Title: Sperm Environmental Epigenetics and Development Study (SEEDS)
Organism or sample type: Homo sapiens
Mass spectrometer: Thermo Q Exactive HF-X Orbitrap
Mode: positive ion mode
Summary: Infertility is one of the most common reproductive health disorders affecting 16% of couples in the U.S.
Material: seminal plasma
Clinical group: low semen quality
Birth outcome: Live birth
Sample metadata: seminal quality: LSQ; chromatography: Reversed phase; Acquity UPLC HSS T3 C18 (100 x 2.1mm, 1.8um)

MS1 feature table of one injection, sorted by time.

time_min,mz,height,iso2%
11.10,161.0122,2.4e6,-
11.10,157.1225,1.3e6,-
11.10,409.2197,1.1e6,-
11.10,211.1305,8.2e5,-
11.10,408.7765,8.2e5,-
11.12,261.1097,1.5e7,-
11.12,489.2712,3.0e6,-
11.12,422.2783,1.2e6,-
11.12,452.2434,1.1e6,-
11.15,237.1461,5.9e6,-
11.15,327.1566,1.6e6,-
11.15,427.3245,9.7e5,-
11.17,486.2714,6.2e6,-
11.17,117.0700,4.4e6,-
11.17,215.1795,4.2e6,-
11.17,133.0649,3.4e6,-
11.17,145.0649,3.3e6,-
11.17,227.1431,3.0e6,-
11.17,262.1882,2.8e6,-
11.17,456.2742,2.4e6,-
11.17,189.1639,2.4e6,-
11.17,235.1693,2.4e6,-
11.17,159.0806,2.3e6,-
11.17,217.1588,2.3e6,-
11.17,141.0700,2.2e6,-
11.17,389.1934,1.9e6,-
11.17,155.0856,1.9e6,-
11.17,432.2745,1.8e6,-
11.17,169.1012,1.6e6,-
11.17,199.1482,1.5e6,-
11.17,173.0962,1.4e6,-
11.17,203.1431,1.4e6,-
11.17,291.1868,1.3e6,-
11.19,375.2142,1.8e7,-
11.19,299.2006,9.0e6,-
11.19,263.1642,7.6e6,-
11.19,281.1748,5.8e6,-
11.19,245.0785,3.2e6,-
11.19,391.2091,1.3e6,-
11.19,503.2756,1.3e6,-
